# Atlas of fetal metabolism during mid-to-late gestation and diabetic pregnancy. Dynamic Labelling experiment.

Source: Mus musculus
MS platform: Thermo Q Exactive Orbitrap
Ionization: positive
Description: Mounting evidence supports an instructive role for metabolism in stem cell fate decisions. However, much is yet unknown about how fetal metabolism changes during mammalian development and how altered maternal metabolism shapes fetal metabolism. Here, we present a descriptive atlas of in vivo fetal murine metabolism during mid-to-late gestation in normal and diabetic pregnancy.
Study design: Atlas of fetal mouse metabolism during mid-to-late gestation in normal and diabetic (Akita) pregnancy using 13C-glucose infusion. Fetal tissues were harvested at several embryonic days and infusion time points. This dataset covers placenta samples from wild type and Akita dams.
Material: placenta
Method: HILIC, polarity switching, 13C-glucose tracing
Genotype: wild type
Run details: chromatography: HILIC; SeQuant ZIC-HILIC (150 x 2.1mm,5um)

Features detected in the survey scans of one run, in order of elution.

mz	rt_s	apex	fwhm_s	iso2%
224.1273	944	3.0e3	43	-
200.1839	944	2.5e3	30	-
173.1363	947	4.6e3	738	-
177.1272	947	3.6e3	60	-
195.1378	947	3.4e3	90	-
120.0556	947	3.2e3	140	-
187.0963	947	3.1e3	139	-
93.0702	947	2.9e3	53	-
292.0347	950	3.1e3	63	-
255.2309	950	2.8e3	133	-
170.0810	950	2.5e3	23	-
434.3332	950	2.2e3	23	-
177.1020	954	2.2e4	66	-
199.0960	954	3.1e3	90	-
191.1637	954	2.9e3	46	-
126.0547	954	2.6e3	44	-
138.0171	954	2.5e3	23	-
316.1872	957	4.6e3	298	-
99.0807	957	3.8e3	182	-
388.1885	957	3.4e3	43	-
160.9011	957	3.0e3	43	-
379.8729	957	2.7e3	40	-
202.1068	957	2.4e3	27	-
186.1851	960	3.4e3	133	-
72.0449	960	3.4e3	97	-
286.2733	960	2.9e3	40	-
216.0947	960	2.8e3	66	-
149.1323	960	2.4e3	37	-
136.0867	964	3.3e3	50	-
206.9428	964	2.5e3	30	-
89.1077	967	8.5e3	653	-
213.1841	967	3.4e3	189	-
133.0858	970	3.2e3	83	-
466.8269	970	3.0e3	33	-
182.1173	970	2.7e3	37	-
132.1018	974	3.2e3	70	-
496.8685	974	3.1e3	37	-
156.9741	974	2.9e3	46	-
115.0503	974	2.8e3	103	-
201.1229	974	2.4e3	20	-
234.0889	977	3.9e3	83	-
227.2001	977	3.8e3	156	-
171.1202	977	3.1e3	77	-
167.1428	980	2.8e3	30	-
223.1685	980	2.8e3	130	-
147.0762	984	3.4e3	56	-
232.0399	984	2.9e3	63	-
206.0666	987	3.0e3	135	-
420.3177	990	7.4e3	928	-
178.0352	990	2.9e3	20	-
571.9500	990	2.7e3	37	-
212.0807	994	1.5e4	56	-
335.9436	994	3.2e3	76	-
312.9435	994	3.1e3	105	-
105.0701	994	3.1e3	26	-
96.0447	994	3.1e3	79	-
130.1225	994	2.8e3	23	-
156.1098	994	2.6e3	33	-
117.9596	994	2.5e3	39	-
150.1122	997	5.3e3	542	-
199.9970	997	3.6e3	92	-
199.1326	997	2.3e3	30	-
438.8397	1000	1.2e4	513	-
157.9882	1000	3.9e3	149	-
406.2211	1000	2.6e3	99	-
203.0523	1000	2.5e3	63	-
126.0543	1003	3.2e3	52	-
663.9654	1003	2.9e3	56	-
151.0501	1003	2.7e3	23	-
388.2531	1003	2.7e3	29	-
372.0324	1003	2.7e3	33	-
95.0607	1007	5.5e4	69	-
154.0441	1007	5.6e3	539	-
193.0017	1007	5.5e3	738	-
454.8686	1007	5.4e3	526	-
212.0708	1007	4.1e3	62	-
240.1700	1007	3.5e3	198	-
194.1366	1007	3.1e3	79	-
151.0751	1007	3.0e3	43	-
141.1271	1007	2.5e3	59	-
145.0968	1007	2.4e3	39	-
156.9902	1010	3.7e3	232	-
382.8446	1010	3.2e3	151	-
452.3201	1010	2.8e3	33	-
291.1694	1010	2.4e3	39	-
149.1323	1010	2.4e3	16	-
154.1224	1013	2.8e3	26	-
161.1362	1013	2.4e3	36	-
255.0967	1017	9.1e3	43	-
460.8212	1020	5.5e3	412	-
116.9620	1020	3.3e3	191	-
223.0957	1020	2.9e3	56	-
160.9667	1020	2.1e3	23	-
123.0553	1023	2.6e4	89	-
136.1119	1023	3.2e3	96	-
687.9241	1023	2.8e3	26	-
313.9329	1023	2.5e3	26	-
410.0168	1023	2.4e3	30	-
130.0320	1026	2.9e3	155	-
496.8685	1026	2.6e3	23	-
344.2268	1030	3.5e3	165	-
422.8374	1030	3.0e3	108	-
139.1227	1030	2.7e3	65	-
112.1161	1033	4.5e3	30	-
353.9200	1033	3.4e3	86	-
244.9448	1033	2.9e3	105	-
249.1845	1033	2.7e3	39	-
255.2309	1036	2.8e3	43	-
100.9792	1039	3.3e3	43	-
191.1637	1039	3.1e3	131	-
202.1070	1039	2.9e3	66	-
144.0364	1039	2.5e3	33	-
238.1792	1043	4.1e3	477	-
572.8242	1043	2.7e3	16	-
102.0132	1046	5.5e4	162	-
124.1120	1046	3.7e3	343	-
165.0907	1046	3.1e3	222	-
567.9784	1046	3.0e3	89	-
132.1018	1046	2.9e3	23	-
380.8727	1046	2.6e3	23	-
234.0888	1049	4.2e3	39	-
322.9044	1049	3.5e3	26	-
93.0702	1049	2.9e3	98	-
97.1014	1049	2.5e3	20	-
178.9859	1053	3.7e3	251	-
240.1222	1053	3.1e3	69	-
138.0659	1053	3.0e3	59	-
291.1693	1053	2.9e3	40	-
356.8905	1053	2.7e3	66	-
322.8783	1056	4.2e3	464	-
571.9496	1056	2.9e3	20	-
179.1063	1056	2.6e3	56	-
120.0556	1059	3.2e3	63	-
103.0868	1059	2.4e3	23	-
136.0214	1062	4.1e4	168	-
141.0543	1062	2.7e3	39	-
423.1808	1062	2.4e3	26	-
376.8903	1066	3.6e3	155	-
227.2002	1066	3.5e3	36	-
394.8889	1066	3.4e3	59	-
294.2055	1066	2.7e3	30	-
153.0656	1066	2.4e3	13	-
298.9140	1066	2.4e3	49	-
138.0911	1069	2.6e3	49	-
212.1268	1072	7.1e3	39	-
279.1005	1072	3.3e3	36	-
126.0528	1072	3.1e3	49	-
147.0762	1072	2.8e3	17	-
250.9993	1072	2.6e3	23	-
137.0706	1076	3.4e4	13	-
252.1437	1076	3.0e3	20	-
113.1092	1076	2.9e3	59	-
162.9530	1076	2.5e3	26	-
445.1185	1079	4.2e3	387	-
133.0858	1079	3.3e3	98	-
188.0915	1079	2.9e3	59	-
366.8688	1082	4.2e3	265	-
262.1429	1082	3.7e3	264	-
129.9567	1082	2.9e3	56	-
133.1010	1085	4.2e3	372	-
344.8863	1085	4.0e3	79	-
567.9779	1085	2.9e3	26	-
111.0918	1085	2.6e3	46	-
182.1173	1085	2.5e3	62	-
112.0758	1089	7.6e3	66	-
370.1847	1089	2.8e3	49	-
73.0653	1089	2.6e3	33	-
299.2572	1092	3.2e3	43	-
130.1225	1092	3.0e3	95	-
340.9146	1092	2.9e3	105	-
126.0546	1095	3.5e3	39	-
300.2009	1095	2.8e3	39	-
130.0319	1095	2.7e3	20	-
137.0652	1099	4.5e3	30	-
179.1062	1099	4.1e3	29	-
102.0132	1102	6.1e4	49	-
422.8632	1102	1.1e4	516	-
375.9025	1102	8.6e3	483	-
202.0680	1102	6.5e3	546	-
227.2002	1102	3.6e3	29	-
136.1118	1102	3.0e3	13	-
171.1010	1105	4.9e3	131	-
132.1017	1105	3.6e3	72	-
102.1280	1105	3.2e3	40	-
216.0946	1105	2.9e3	52	-
138.0547	1109	5.8e3	536	-
93.0702	1109	3.6e3	39	-
244.1325	1109	2.8e3	26	-
95.0607	1112	5.7e4	105	-
157.1696	1112	4.4e3	105	-
224.1271	1112	3.2e3	131	-
98.0715	1112	2.9e3	16	-
372.0321	1115	3.4e3	62	-
105.0701	1115	2.8e3	29	-
136.0213	1118	4.3e4	43	-
212.0808	1118	2.1e4	144	-
354.9089	1118	4.1e3	223	-
353.9202	1118	4.0e3	101	-
200.1278	1118	3.7e3	66	-
152.0703	1118	3.5e3	128	-
